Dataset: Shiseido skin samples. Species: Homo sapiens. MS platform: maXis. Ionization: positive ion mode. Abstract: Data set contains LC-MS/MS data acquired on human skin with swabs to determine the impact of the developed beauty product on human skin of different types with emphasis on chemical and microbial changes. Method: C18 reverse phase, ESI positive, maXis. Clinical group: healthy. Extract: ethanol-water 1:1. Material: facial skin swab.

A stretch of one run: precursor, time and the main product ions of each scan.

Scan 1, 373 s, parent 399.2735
(149.0710 398);
(151.0939 525);
(151.1423 483);
(177.1617 502);
(253.0224 568);
(256.9414 426);
(296.2925 999);
(311.9101 431);
(319.2785 715);
(397.2427 436)

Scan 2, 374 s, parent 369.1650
(154.9301 401);
(163.0445 248);
(175.9328 293);
(190.9487 533);
(213.0597 378);
(228.8931 238);
(331.3841 240);
(334.1382 233);
(367.1953 260);
(369.1630 999)

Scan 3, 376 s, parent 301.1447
(89.0592 177);
(133.0869 135);
(193.9447 199);
(199.1787 151);
(239.1467 123);
(283.1724 144);
(283.2695 166);
(293.1571 144);
(299.2697 149);
(301.1415 999)

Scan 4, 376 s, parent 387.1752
(154.9306 183);
(190.9554 180);
(218.1055 109);
(226.0837 109);
(333.1359 148);
(353.1395 118);
(369.1620 999);
(370.1724 187);
(385.2935 200);
(387.1741 335)

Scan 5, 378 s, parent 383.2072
(106.1250 59);
(185.0314 51);
(225.1003 70);
(256.1208 64);
(265.1732 72);
(272.0127 84);
(276.0004 87);
(283.0572 58);
(328.1370 49);
(383.2049 999)

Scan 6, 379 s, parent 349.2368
(125.0610 152);
(185.0491 147);
(254.8758 139);
(266.8475 107);
(269.9232 223);
(323.1294 109);
(326.6543 246);
(339.8884 188);
(343.1873 125);
(349.2335 999)

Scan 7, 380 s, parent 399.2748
(264.9152 80);
(297.1808 114);
(305.8205 92);
(315.1901 116);
(321.2002 64);
(329.8453 83);
(378.9672 65);
(381.7720 79);
(389.2293 82);
(399.2748 999)

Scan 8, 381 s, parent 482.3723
(115.1134 105);
(133.0835 176);
(150.0138 141);
(174.0680 104);
(197.1866 102);
(210.1265 115);
(227.2022 999);
(228.2035 116);
(381.8109 125);
(465.3557 137)

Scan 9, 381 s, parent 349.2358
(123.1106 203);
(206.1148 455);
(207.1116 331);
(235.0801 235);
(254.1293 217);
(259.2122 327);
(292.1195 213);
(331.9121 355);
(333.2813 245);
(349.2336 999)

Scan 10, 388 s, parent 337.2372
(165.0514 671);
(225.1205 679);
(237.0689 607);
(267.2121 591);
(292.2211 679);
(315.0152 519);
(317.8773 583);
(321.2745 559);
(334.3998 487);
(334.8626 999)

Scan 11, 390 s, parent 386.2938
(130.0495 233);
(138.1178 222);
(148.0628 999);
(173.1150 210);
(239.2342 318);
(263.0822 212);
(272.9410 206);
(281.0851 212);
(365.7042 262);
(386.2989 540)

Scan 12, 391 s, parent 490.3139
(89.0585 154);
(227.1944 103);
(298.1767 142);
(301.1653 121);
(317.1979 100);
(325.2346 98);
(487.3610 206);
(487.7968 138);
(488.3630 119);
(490.3149 999)

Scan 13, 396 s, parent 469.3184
(133.0846 236);
(199.1209 161);
(227.2028 647);
(228.2039 301);
(240.1121 171);
(272.2122 192);
(315.1646 173);
(321.3709 196);
(399.2660 161);
(469.3179 999)

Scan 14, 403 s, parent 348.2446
(112.0396 227);
(149.0109 201);
(219.2121 289);
(233.0677 273);
(235.0466 179);
(237.2187 252);
(255.2383 175);
(311.1879 180);
(331.2107 207);
(348.2451 999)

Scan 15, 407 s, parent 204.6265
(97.0649 264);
(99.8906 53);
(112.9910 355);
(131.0014 506);
(135.1182 299);
(149.0100 285);
(167.0310 999);
(168.0299 179);
(184.8801 106);
(185.0318 208)

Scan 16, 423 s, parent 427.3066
(167.0416 108);
(237.2370 131);
(241.1573 106);
(245.1219 241);
(310.9120 124);
(319.1918 239);
(326.2067 239);
(328.2026 113);
(425.2758 131);
(427.3019 999)

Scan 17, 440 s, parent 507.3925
(117.0532 60);
(135.1146 67);
(233.0773 60);
(269.2446 671);
(283.2615 999);
(284.2648 115);
(309.2770 101);
(394.3336 60);
(499.5078 62);
(504.3853 82)

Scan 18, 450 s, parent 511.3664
(89.0608 57);
(133.0823 45);
(149.1305 53);
(166.0904 49);
(169.1229 62);
(393.2028 55);
(421.2374 49);
(504.7827 45);
(509.3395 73);
(511.3625 999)

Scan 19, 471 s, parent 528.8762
(111.1161 354);
(177.1112 984);
(395.7338 409);
(435.2146 467);
(481.2598 437);
(520.3837 489);
(520.8688 364);
(525.2855 541);
(526.3741 999);
(527.3118 764)

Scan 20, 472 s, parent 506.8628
(133.0870 323);
(177.1133 132);
(311.2949 999);
(312.2984 298);
(337.3195 95);
(363.2367 75);
(373.7118 88);
(429.3638 73);
(491.3955 125);
(505.3175 73)

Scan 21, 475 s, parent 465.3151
(133.0835 103);
(184.8823 107);
(237.0114 82);
(241.2018 88);
(329.6930 159);
(417.8269 86);
(441.3009 104);
(444.3818 100);
(463.3297 86);
(465.3094 999)

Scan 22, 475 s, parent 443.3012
(93.0704 42);
(139.1461 37);
(251.0835 39);
(387.8318 40);
(414.1710 41);
(425.3738 47);
(440.7854 98);
(441.3072 80);
(441.3566 141);
(443.2952 999)

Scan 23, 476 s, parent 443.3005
(177.1103 138);
(226.9475 185);
(309.2104 111);
(325.2671 65);
(441.3521 999)

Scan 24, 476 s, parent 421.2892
(89.0580 200);
(108.0708 266);
(189.0054 256);
(264.0948 320);
(269.2832 220);
(363.3345 236);
(379.2079 280);
(419.2297 220);
(419.3098 782);
(421.2857 999)

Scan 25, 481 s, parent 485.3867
(89.0595 34);
(245.0726 35);
(370.8800 45);
(464.2181 28);
(464.7365 52);
(482.3584 37);
(483.2891 31);
(483.3612 230);
(483.4613 51);
(485.3805 999)

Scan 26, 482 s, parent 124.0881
(123.0909 133);
(124.0372 47);
(124.0863 999)

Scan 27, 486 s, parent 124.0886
(83.0611 48);
(124.0871 999)

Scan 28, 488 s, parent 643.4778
(131.0712 105);
(184.8931 185);
(285.7093 92);
(486.3383 86);
(591.3921 99);
(638.0656 94);
(640.5286 85);
(640.7261 119);
(641.8948 97);
(643.4697 999)

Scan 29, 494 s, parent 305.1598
(169.0639 42);
(171.9951 32);
(216.8989 75);
(233.8977 48);
(259.0888 38);
(285.2836 42);
(299.8994 37);
(303.2877 17);
(305.1569 999)

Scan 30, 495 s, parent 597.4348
(89.0594 80);
(99.0805 57);
(131.0724 60);
(133.0727 54);
(279.1265 67);
(547.9957 62);
(579.4687 50);
(595.4177 45);
(595.9050 86);
(597.4328 999)
